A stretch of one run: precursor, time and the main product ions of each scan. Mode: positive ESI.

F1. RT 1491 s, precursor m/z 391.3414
Peak m/z: 89.0922; 133.0745; 149.0742; 151.0766; 167.1479; 177.1281; 195.1269; 251.1363; 279.1922; 285.2704; 329.3328; 333.3149; 335.2737; 373.3450
INTENSITY: 20; 26; 10; 6; 5; 21; 100; 3; 9; 30; 5; 4; 5; 25

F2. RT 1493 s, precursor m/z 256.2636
Peak m/z: 137.1725; 155.1426; 169.2203; 196.2325; 200.2338; 202.1655; 203.2510; 210.1588; 220.1979; 221.2473; 238.2868; 239.2124
INTENSITY: 8; 5; 5; 5; 5; 3; 27; 4; 4; 59; 33; 100

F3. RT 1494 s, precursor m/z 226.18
Peak m/z: 93.0699; 95.0855; 97.0649; 107.0856; 109.1014; 111.0808; 114.0914; 121.1015; 131.0859; 135.1171; 147.1172; 149.1330; 163.1487; 173.1329; 180.1387; 180.1752; 181.1593; 191.1437; 198.1859; 208.1702; 209.1542; 226.1809
INTENSITY: 3; 8; 1; 8; 2; 2; 1; 4; 4; 1; 3; 5; 14; 30; 1; 10; 5; 13; 5; 21; 23; 100

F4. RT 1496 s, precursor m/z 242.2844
Peak m/z: 57.0322; 129.1419; 154.1071; 178.1450; 183.2363; 185.1975; 187.0451; 196.1813; 206.2170; 207.2238; 213.9843; 224.1954; 225.1977
INTENSITY: 51; 5; 3; 7; 4; 5; 12; 7; 9; 42; 6; 76; 100

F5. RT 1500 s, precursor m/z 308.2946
Peak m/z: 69.1035; 119.1572; 138.1622; 139.1276; 149.1393; 152.1809; 164.1845; 166.1823; 175.1906; 178.1604; 180.1898; 182.1563; 189.1384; 192.1552; 206.2156; 220.2691; 234.1934; 248.2755; 252.3014; 273.3158; 290.3272; 291.3493
INTENSITY: 5; 3; 5; 4; 7; 9; 8; 11; 4; 15; 17; 8; 6; 20; 22; 26; 20; 7; 6; 11; 100; 31

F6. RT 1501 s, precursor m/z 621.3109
Peak m/z: 565.3224; 566.2936; 603.5658; 612.2384
INTENSITY: 100; 17; 4; 4

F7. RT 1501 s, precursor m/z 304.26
Peak m/z: 99.1293; 107.1409; 141.1505; 149.1435; 150.1907; 151.1362; 155.1691; 163.1667; 165.1445; 177.1325; 191.1441; 192.1655; 201.0991; 217.0975; 228.0858; 244.2275; 246.1911; 258.2031; 262.2331; 269.3334; 286.2289; 287.2284
INTENSITY: 10; 19; 7; 14; 20; 8; 14; 10; 22; 16; 6; 15; 6; 10; 7; 6; 9; 6; 6; 22; 100; 91

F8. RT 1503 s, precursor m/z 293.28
Peak m/z: 95.0932; 99.1110; 107.1256; 109.0989; 121.1492; 123.1035; 124.9828; 135.1772; 139.0962; 149.1236; 151.1523; 153.1577; 165.1029; 167.1201; 179.1428; 205.2100; 209.2642; 219.2446; 223.2162; 235.1361; 237.2487; 275.2621
INTENSITY: 7; 3; 4; 13; 3; 15; 9; 3; 4; 11; 8; 7; 9; 32; 8; 7; 7; 4; 3; 9; 5; 100

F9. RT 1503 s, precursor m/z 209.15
Peak m/z: 81.0830; 109.1470; 125.1622; 139.1329; 147.1325; 149.0374; 153.0623; 163.1228; 165.1342; 167.0546; 173.1539; 191.1119; 192.1012
INTENSITY: 6; 4; 4; 3; 5; 33; 7; 12; 4; 21; 55; 100; 7

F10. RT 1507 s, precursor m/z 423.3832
Peak m/z: 95.0855; 97.1011; 109.1012; 111.0806; 111.1169; 121.1013; 123.1170; 125.1327; 135.1171; 137.0965; 137.1328; 139.1120; 149.1329; 151.1484; 163.1485; 165.1642; 177.1642; 191.1799; 205.1956; 233.2270; 387.3629; 405.3731
INTENSITY: 19; 16; 48; 11; 18; 10; 38; 7; 6; 7; 21; 9; 9; 36; 16; 10; 10; 14; 8; 7; 21; 100

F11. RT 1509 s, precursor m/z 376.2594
Peak m/z: 110.1064; 123.0697; 193.2376; 207.1787; 208.2034; 222.2014; 236.2030; 249.2608; 250.2002; 262.2126; 263.2296; 278.2401; 291.1807; 292.1447; 293.2283; 302.2154; 320.2408; 340.2897; 341.2995; 357.2928; 358.3351; 359.1730
INTENSITY: 6; 6; 6; 7; 5; 7; 38; 7; 85; 9; 7; 7; 7; 7; 21; 10; 10; 6; 7; 43; 100; 24

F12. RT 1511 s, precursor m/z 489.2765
Peak m/z: 359.2329; 415.1820; 433.1890; 471.2986
INTENSITY: 6; 14; 100; 43

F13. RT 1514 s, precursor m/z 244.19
Peak m/z: 95.0854; 97.1011; 107.0855; 111.0806; 111.1169; 121.1014; 125.0962; 163.1485; 181.1590; 198.1857; 209.1542; 227.1648; 244.1914
INTENSITY: 6; 16; 7; 4; 4; 12; 4; 85; 100; 15; 5; 51; 19

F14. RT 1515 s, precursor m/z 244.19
Peak m/z: 163.1972; 198.2324; 216.1789; 227.1700
INTENSITY: 4; 11; 8; 100

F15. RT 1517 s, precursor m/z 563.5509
Peak m/z: 282.2459; 422.3084; 503.4175; 505.4658; 527.5624; 545.4327; 546.4270; 547.4389
INTENSITY: 100; 3; 7; 4; 3; 17; 13; 3

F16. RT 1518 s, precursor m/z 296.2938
Peak m/z: 83.0921; 97.0501; 111.1100; 123.1188; 135.0908; 143.1891; 149.1675; 151.1265; 157.1526; 163.1963; 167.0419; 179.1932; 185.2312; 199.2374; 213.2016; 227.2415; 237.2683; 241.1329; 255.2501; 261.3118; 265.2638; 279.2895
INTENSITY: 5; 3; 6; 4; 4; 4; 5; 4; 6; 4; 3; 4; 6; 8; 11; 10; 3; 12; 6; 25; 21; 100

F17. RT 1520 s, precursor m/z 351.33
Peak m/z: 95.1067; 97.1207; 109.1175; 123.1152; 137.1032; 151.1769; 183.1599; 189.2195; 193.1454; 207.2248; 239.2383; 267.1956; 275.2929; 277.3214; 291.3217; 293.3121; 295.3131; 305.3222; 309.3399; 315.3528; 333.3351; 334.3084
INTENSITY: 7; 5; 14; 12; 7; 12; 5; 5; 6; 8; 10; 9; 5; 5; 5; 82; 8; 5; 8; 15; 100; 14

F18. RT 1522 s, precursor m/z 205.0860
Peak m/z: 107.0811; 109.1429; 121.0625; 135.1207; 149.0519; 160.1826; 177.1101; 187.2252
INTENSITY: 6; 7; 6; 28; 100; 4; 5; 8

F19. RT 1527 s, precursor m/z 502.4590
Peak m/z: 140.0970; 251.2227; 363.3635; 389.4744; 390.3620; 390.9684
INTENSITY: 8; 4; 52; 10; 100; 5

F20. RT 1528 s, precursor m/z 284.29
Peak m/z: 156.1960; 157.1769; 164.2043; 171.1710; 199.2382; 200.1865; 228.2685; 242.3001; 247.3084; 248.2779; 256.2637; 266.2877; 267.2740
INTENSITY: 3; 4; 4; 3; 4; 8; 6; 3; 3; 28; 4; 100; 45

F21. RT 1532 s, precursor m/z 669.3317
Peak m/z: 181.0264; 245.0940; 301.1570; 313.1205; 369.1830; 501.1445; 557.2075; 613.2700; 669.3322
INTENSITY: 10; 3; 8; 7; 69; 4; 34; 100; 40

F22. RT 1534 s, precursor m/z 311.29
Peak m/z: 95.1310; 97.1266; 109.1221; 111.0921; 123.1098; 125.1190; 137.1416; 143.0954; 149.1507; 151.1654; 153.1950; 167.1258; 177.2135; 179.1664; 191.1956; 205.2105; 219.2338; 237.1932; 255.1647; 265.2960; 275.2991; 293.3152
INTENSITY: 9; 12; 12; 8; 14; 8; 7; 7; 17; 11; 5; 11; 7; 6; 24; 5; 4; 4; 7; 4; 48; 100

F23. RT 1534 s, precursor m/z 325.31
Peak m/z: 95.0855; 97.1011; 99.0803; 109.1012; 111.1169; 121.1013; 123.1170; 125.0961; 125.1328; 129.0913; 135.1170; 137.1328; 139.1120; 149.1328; 151.1483; 163.1484; 165.1639; 177.1644; 191.1799; 289.2896; 307.3004; 325.3101
INTENSITY: 9; 7; 3; 13; 7; 4; 12; 3; 3; 3; 4; 7; 3; 5; 5; 5; 3; 3; 3; 5; 9; 100

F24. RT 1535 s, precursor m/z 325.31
Peak m/z: 95.0867; 109.1215; 111.1098; 123.1326; 125.1004; 137.1020; 149.1310; 163.1242; 165.1712; 177.1847; 181.1599; 191.1674; 205.2000; 241.2104; 249.2797; 267.2172; 269.1892; 279.2933; 283.1868; 289.2769; 307.2828; 308.3045
INTENSITY: 6; 9; 8; 12; 5; 11; 7; 7; 7; 5; 5; 7; 6; 5; 7; 5; 4; 5; 10; 31; 100; 10

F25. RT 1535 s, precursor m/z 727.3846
Peak m/z: 133.0861; 134.0898; 142.1289; 177.1113; 178.9590; 184.0739; 190.9930; 309.2783; 310.2824; 311.2862; 332.2347; 369.1819; 397.9003; 543.4017; 544.4088; 557.2038; 613.2693; 614.4815; 657.3618; 669.3312; 682.4809; 696.6530
INTENSITY: 46; 9; 5; 6; 5; 22; 5; 12; 16; 13; 6; 29; 5; 5; 15; 15; 88; 8; 5; 100; 10; 5

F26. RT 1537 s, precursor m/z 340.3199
Peak m/z: 109.1164; 123.1357; 150.0712; 228.1651; 265.3050; 267.2516; 280.2641; 281.2421; 283.3469; 284.2955; 298.3190; 304.3629; 305.3358; 309.3040; 310.2641; 312.3147; 322.3549
INTENSITY: 4; 4; 4; 5; 5; 6; 12; 7; 5; 3; 54; 6; 5; 9; 3; 24; 100

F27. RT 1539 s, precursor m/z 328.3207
Peak m/z: 95.0854; 97.1009; 109.1011; 111.1171; 123.1168; 267.2687; 268.3002; 310.3109; 311.2947; 328.3214
INTENSITY: 10; 6; 9; 3; 6; 8; 5; 41; 86; 100

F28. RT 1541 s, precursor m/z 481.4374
Peak m/z: 225.2397; 253.2854; 359.2520; 379.3104; 393.4315; 407.3356; 417.4687; 421.4200; 423.4215; 425.3392; 435.4445; 436.4023; 445.4656; 449.2332; 462.4874; 463.4741; 464.4312
INTENSITY: 4; 3; 3; 4; 9; 7; 8; 8; 13; 7; 21; 4; 15; 7; 8; 100; 33

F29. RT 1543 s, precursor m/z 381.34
Peak m/z: 123.1100; 137.1279; 151.1732; 325.2582; 335.3835; 345.3426; 363.3397; 364.3611
INTENSITY: 3; 5; 3; 16; 44; 6; 100; 4

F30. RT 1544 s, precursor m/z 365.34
Peak m/z: 95.0854; 97.1010; 99.0805; 109.1012; 111.1169; 121.1014; 123.1170; 127.1119; 135.1170; 137.0965; 137.1328; 149.1328; 151.1483; 163.1486; 165.1642; 177.1644; 191.1800; 205.1950; 307.3001; 309.1852; 323.3312; 347.3300
INTENSITY: 39; 17; 15; 74; 21; 17; 100; 10; 16; 9; 36; 19; 34; 14; 22; 10; 14; 10; 31; 9; 28; 24

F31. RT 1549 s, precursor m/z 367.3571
Peak m/z: 95.0855; 97.1012; 99.0803; 107.0855; 109.1012; 111.1169; 121.1013; 123.1170; 125.1324; 135.1172; 137.1328; 139.1118; 141.1278; 149.1325; 151.1483; 163.1487; 165.1640; 177.1642; 191.1798; 193.1956; 205.1960; 255.1382
INTENSITY: 47; 44; 10; 11; 82; 46; 18; 100; 18; 13; 46; 7; 8; 15; 28; 20; 19; 12; 14; 6; 12; 11

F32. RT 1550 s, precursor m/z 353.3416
Peak m/z: 95.0855; 97.1011; 106.0650; 107.0855; 109.1012; 111.1169; 121.1014; 123.1170; 125.1326; 127.1119; 132.0444; 135.1171; 137.1328; 141.1276; 149.1328; 151.1484; 163.1483; 165.1642; 177.1643; 191.1799; 193.1955; 297.1641
INTENSITY: 49; 42; 12; 12; 100; 42; 18; 83; 10; 19; 8; 20; 44; 8; 33; 54; 14; 22; 14; 24; 9; 8

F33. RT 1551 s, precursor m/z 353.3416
Peak m/z: 95.0987; 97.0999; 109.1050; 111.1452; 123.1076; 125.1335; 127.1116; 137.1419; 151.1310; 165.1627; 177.2067; 179.1963; 191.2059; 193.1699; 225.1298; 233.2725; 247.2813; 293.3358; 297.1919; 309.3201; 317.3337; 335.3227
INTENSITY: 10; 8; 18; 9; 17; 6; 5; 12; 29; 13; 5; 6; 14; 15; 6; 11; 5; 8; 14; 12; 34; 100

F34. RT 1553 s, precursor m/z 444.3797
Peak m/z: 221.1928; 223.1285; 224.1725; 279.3082; 293.3356; 300.3101; 311.1749; 318.2340; 345.1658; 356.3341; 363.3943; 384.3863; 386.4421; 388.2214; 389.2848; 399.3896; 408.7032; 409.4768; 416.4179; 426.3497; 427.3017; 436.0079
INTENSITY: 9; 38; 39; 8; 8; 21; 10; 16; 26; 8; 7; 9; 12; 46; 17; 11; 16; 9; 14; 100; 75; 8

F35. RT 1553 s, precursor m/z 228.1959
Peak m/z: 95.0855; 97.0649; 97.1011; 107.0855; 109.1013; 111.0806; 111.1168; 119.0857; 121.1013; 123.1170; 133.1014; 135.1172; 137.0964; 147.1172; 149.1328; 151.1122; 151.1485; 175.1486; 193.1591; 210.1857; 211.1697; 228.1959
INTENSITY: 55; 5; 18; 6; 52; 9; 5; 15; 5; 7; 18; 8; 11; 12; 9; 6; 14; 100; 59; 59; 29; 53

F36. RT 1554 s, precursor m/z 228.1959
Peak m/z: 151.1679; 175.2002; 193.1672; 210.2056; 211.1753
INTENSITY: 4; 37; 89; 12; 100

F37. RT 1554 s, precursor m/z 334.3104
Peak m/z: 95.0854; 97.1011; 109.1012; 123.1170; 124.1122; 127.1119; 138.1281; 141.1277; 155.1433; 166.1594; 169.1590; 180.1750; 190.1592; 194.1542; 204.1750; 208.1700; 218.1906; 226.1807; 236.2014; 316.3002; 317.2846; 334.3108
INTENSITY: 25; 6; 21; 28; 9; 12; 6; 59; 7; 23; 30; 52; 10; 7; 9; 18; 10; 11; 12; 25; 8; 100

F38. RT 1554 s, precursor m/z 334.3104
Peak m/z: 81.0857; 109.0719; 123.0844; 127.1379; 141.0974; 154.1195; 180.1862; 190.1427; 192.1645; 194.1660; 204.1704; 206.1992; 208.1376; 218.1843; 222.1266; 232.1833; 234.1830; 246.2306; 248.2605; 260.2216; 316.3105; 317.3801
INTENSITY: 6; 4; 5; 3; 26; 6; 7; 3; 4; 8; 7; 3; 23; 5; 3; 4; 4; 4; 3; 3; 100; 5

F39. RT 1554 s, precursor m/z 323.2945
Peak m/z: 95.0854; 97.1010; 109.1012; 111.1169; 113.0598; 123.0806; 123.1170; 127.0755; 137.0963; 137.1328; 141.0913; 151.1120; 151.1484; 155.1070; 165.1274; 165.1641; 179.1436; 179.1797; 183.1383; 277.2895; 305.2846; 323.2943
INTENSITY: 47; 25; 78; 25; 100; 35; 75; 30; 39; 65; 23; 28; 57; 37; 22; 30; 22; 22; 22; 30; 43; 92

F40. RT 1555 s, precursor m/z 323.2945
Peak m/z: 109.1274; 111.0915; 137.1309; 151.1318; 155.1458; 165.1492; 169.1436; 179.1998; 183.1487; 193.1957; 197.1599; 207.1914; 211.1702; 221.1942; 225.1658; 239.2279; 253.2632; 267.2573; 277.3219; 287.2815; 305.2755; 305.9006
INTENSITY: 6; 4; 12; 12; 7; 11; 12; 11; 16; 10; 16; 9; 16; 7; 19; 25; 13; 13; 39; 14; 100; 4

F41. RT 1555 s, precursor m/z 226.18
Peak m/z: 93.0698; 95.0854; 97.0646; 107.0855; 109.1012; 111.0804; 114.0914; 121.1013; 125.0962; 131.0858; 135.1169; 147.1173; 149.1329; 163.1485; 173.1328; 180.1750; 181.1589; 191.1436; 198.1856; 208.1700; 209.1540; 226.1807
INTENSITY: 7; 18; 4; 19; 5; 5; 3; 9; 3; 12; 3; 6; 9; 30; 54; 22; 9; 15; 9; 30; 28; 100

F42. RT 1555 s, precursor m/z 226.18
Peak m/z: 173.1851; 191.1630; 208.1988; 209.1643
INTENSITY: 38; 37; 100; 60

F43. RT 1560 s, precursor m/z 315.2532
Peak m/z: 56.9883; 99.1354; 101.0511; 149.1853; 199.1193; 203.1991; 217.1324; 231.2641; 259.1836; 297.3205
INTENSITY: 14; 47; 72; 3; 100; 3; 19; 4; 6; 12

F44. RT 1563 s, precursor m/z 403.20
Peak m/z: 109.1014; 123.1170; 149.0600; 189.1277; 217.1227; 291.0789; 300.3264; 347.1412; 385.3113; 403.2043
INTENSITY: 2; 2; 2; 2; 3; 13; 3; 55; 3; 100

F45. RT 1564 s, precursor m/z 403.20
Peak m/z: 123.1384; 149.1409; 151.1880; 189.1613; 217.1035; 263.2701; 281.1201; 291.1583; 300.3470; 329.2795; 345.4258; 347.1487; 357.3520; 361.3233; 367.3560; 385.3589; 386.2939
INTENSITY: 3; 4; 4; 4; 25; 4; 7; 7; 4; 9; 3; 100; 8; 5; 4; 98; 4

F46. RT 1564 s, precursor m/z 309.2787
Peak m/z: 95.0855; 97.1012; 109.1013; 111.1169; 113.0598; 123.1170; 137.1328; 141.0915; 151.1485; 165.1277; 165.1642; 179.1434; 179.1799; 183.1384; 189.1644; 193.1596; 207.1746; 221.1906; 263.2742; 273.2582; 291.2691; 309.2793
INTENSITY: 15; 7; 18; 8; 9; 16; 19; 7; 9; 7; 9; 6; 8; 16; 4; 4; 7; 4; 4; 5; 18; 100

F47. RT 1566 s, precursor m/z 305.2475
Peak m/z: 95.0856; 97.1013; 107.0493; 109.1013; 111.1169; 123.1170; 133.0652; 135.0809; 147.0809; 149.0965; 151.0758; 161.0966; 163.1122; 165.0914; 175.1122; 177.1279; 189.1279; 203.1438; 221.1544; 263.0473; 287.2382; 305.2481
INTENSITY: 4; 3; 4; 8; 3; 3; 4; 44; 9; 13; 53; 7; 3; 34; 71; 5; 4; 10; 4; 7; 4; 100

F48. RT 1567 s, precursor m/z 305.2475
Peak m/z: 83.1067; 109.1149; 135.0701; 139.1476; 149.0952; 151.0648; 163.1469; 165.1249; 175.1137; 177.1111; 189.1892; 203.1538; 221.1702; 231.1684; 287.2410
INTENSITY: 13; 4; 21; 5; 15; 18; 6; 17; 100; 18; 3; 8; 4; 5; 49

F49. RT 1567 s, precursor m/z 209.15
Peak m/z: 81.1068; 95.1246; 107.1236; 125.1366; 133.1700; 147.1102; 149.0596; 153.1481; 167.0766; 173.1648; 191.1591; 192.1806
INTENSITY: 7; 10; 4; 4; 4; 5; 33; 5; 17; 56; 100; 7

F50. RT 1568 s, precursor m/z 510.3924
Peak m/z: 104.1146; 311.3442; 384.2532; 426.3393; 449.3473; 452.5020; 465.4639; 475.3488; 492.4607; 493.4176; 501.8140; 502.5891
INTENSITY: 7; 9; 17; 34; 18; 4; 3; 6; 30; 100; 58; 5

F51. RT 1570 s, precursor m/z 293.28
Peak m/z: 69.0697; 95.1275; 97.1033; 109.0905; 111.0818; 123.1069; 125.0992; 139.1246; 149.1173; 151.1505; 153.1447; 163.1592; 165.1815; 167.1454; 177.1515; 179.1762; 191.1681; 193.1656; 205.2497; 209.1529; 223.1755; 275.2800
INTENSITY: 4; 7; 10; 12; 6; 20; 8; 5; 8; 9; 6; 5; 11; 36; 10; 7; 39; 4; 6; 8; 4; 100

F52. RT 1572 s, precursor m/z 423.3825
Peak m/z: 95.0854; 97.1011; 109.1013; 111.0805; 111.1169; 121.1013; 123.1170; 127.1118; 135.1168; 137.0965; 137.1328; 139.1122; 149.0600; 149.1329; 151.1485; 163.1484; 165.1640; 177.1641; 191.1799; 205.1956; 387.3632; 405.3731
INTENSITY: 22; 16; 52; 11; 17; 10; 38; 6; 7; 8; 21; 9; 8; 13; 36; 17; 10; 9; 14; 10; 19; 100

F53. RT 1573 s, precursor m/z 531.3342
Peak m/z: 109.1011; 123.0808; 123.1165; 140.1073; 250.1783; 265.1775; 309.1618; 377.3035; 404.2766; 419.1956; 419.3007; 441.2549; 473.3974; 475.2611
INTENSITY: 5; 3; 4; 22; 4; 12; 4; 9; 10; 7; 100; 3; 7; 36

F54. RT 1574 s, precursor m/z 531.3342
Peak m/z: 250.1785; 401.2360; 419.3235; 457.3942; 471.3206; 473.5424; 475.3106; 495.5504; 512.6243; 513.4608; 514.3389
INTENSITY: 4; 3; 100; 3; 6; 10; 72; 5; 4; 33; 7

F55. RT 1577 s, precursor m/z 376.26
Peak m/z: 109.1125; 110.0589; 149.1372; 193.1774; 204.1975; 207.0965; 221.1434; 230.2825; 236.2366; 250.1831; 263.3089; 277.2747; 291.2606; 292.3022; 293.2909; 302.2780; 320.2644; 340.4029; 341.2687; 357.3377; 358.3289; 359.3243
INTENSITY: 4; 5; 6; 4; 4; 6; 5; 5; 39; 85; 4; 4; 7; 7; 17; 10; 8; 6; 6; 36; 100; 20

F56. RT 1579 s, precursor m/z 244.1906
Peak m/z: 93.0698; 95.0854; 97.0647; 97.1011; 107.0855; 109.1012; 111.0806; 111.1168; 121.1013; 123.1171; 125.0963; 135.1169; 139.1121; 163.1485; 181.1590; 198.1855; 227.1647; 244.1898
INTENSITY: 5; 12; 4; 33; 14; 5; 10; 8; 22; 4; 8; 5; 3; 100; 87; 11; 23; 4

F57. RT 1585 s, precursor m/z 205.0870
Peak m/z: 109.0736; 135.0837; 149.0511; 163.1747; 177.1365; 187.2240
INTENSITY: 3; 38; 100; 11; 4; 6

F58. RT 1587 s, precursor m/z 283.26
Peak m/z: 157.1518; 185.1895; 199.2396; 213.1956; 247.2691; 265.2651; 266.2842
INTENSITY: 5; 7; 8; 8; 27; 100; 17

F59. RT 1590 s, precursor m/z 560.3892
Peak m/z: 227.2608; 251.1974; 256.0052; 309.3207; 377.4469; 419.3864; 447.3665; 448.3576; 473.2713; 487.5688; 498.3563; 500.5077; 501.4617; 502.4458; 504.4281; 514.4479; 515.4153; 524.4441; 525.3516; 541.4543; 542.4604; 543.4482
INTENSITY: 7; 7; 6; 8; 6; 73; 22; 10; 16; 8; 6; 10; 20; 13; 8; 9; 60; 17; 18; 25; 100; 93

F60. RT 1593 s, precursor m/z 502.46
Peak m/z: 140.0775; 251.2926; 311.3621; 363.3076; 377.2422; 389.3495; 390.3260; 457.3129; 467.3620; 484.3886; 485.3469
INTENSITY: 8; 5; 6; 67; 5; 8; 100; 4; 3; 19; 27

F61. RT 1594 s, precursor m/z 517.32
Peak m/z: 281.2601; 311.2801; 363.4158; 391.2965; 395.2276; 405.3140; 419.4500; 433.3938; 441.2903; 442.4014; 443.3718; 457.3919; 459.4719; 460.3787; 461.2991; 471.4457; 473.5375; 481.5326; 489.4938; 498.7062; 499.4433; 500.2989
INTENSITY: 4; 6; 4; 8; 6; 7; 5; 6; 5; 4; 12; 9; 16; 6; 49; 16; 6; 12; 5; 12; 100; 17

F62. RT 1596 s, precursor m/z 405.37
Peak m/z: 109.1235; 123.1177; 149.1369; 151.1746; 177.1836; 193.2411; 195.1345; 207.2460; 237.2300; 248.2493; 251.2643; 261.2422; 266.2029; 277.3380; 279.2180; 293.2967; 319.2960; 349.4255; 359.4167; 363.3505; 369.4129; 387.4062
INTENSITY: 5; 10; 5; 7; 4; 5; 9; 4; 4; 4; 5; 4; 7; 4; 4; 6; 4; 15; 4; 5; 7; 100

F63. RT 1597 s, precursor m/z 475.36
Peak m/z: 418.2739; 419.2547; 458.3590
INTENSITY: 9; 31; 100

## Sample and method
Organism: Homo sapiens
Mass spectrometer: LTQ Orbitrap Velos
Sample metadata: extract: MPLEx chloroform phase (lipids); material: primary human microvascular endothelial cells; treatment: mock infection; time: 36 h; method: lipidomics, positive mode, HSS T3 column, LTQ Orbitrap Velos
Study: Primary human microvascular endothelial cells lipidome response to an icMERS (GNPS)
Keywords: omics, lipidomics, MERS-CoV
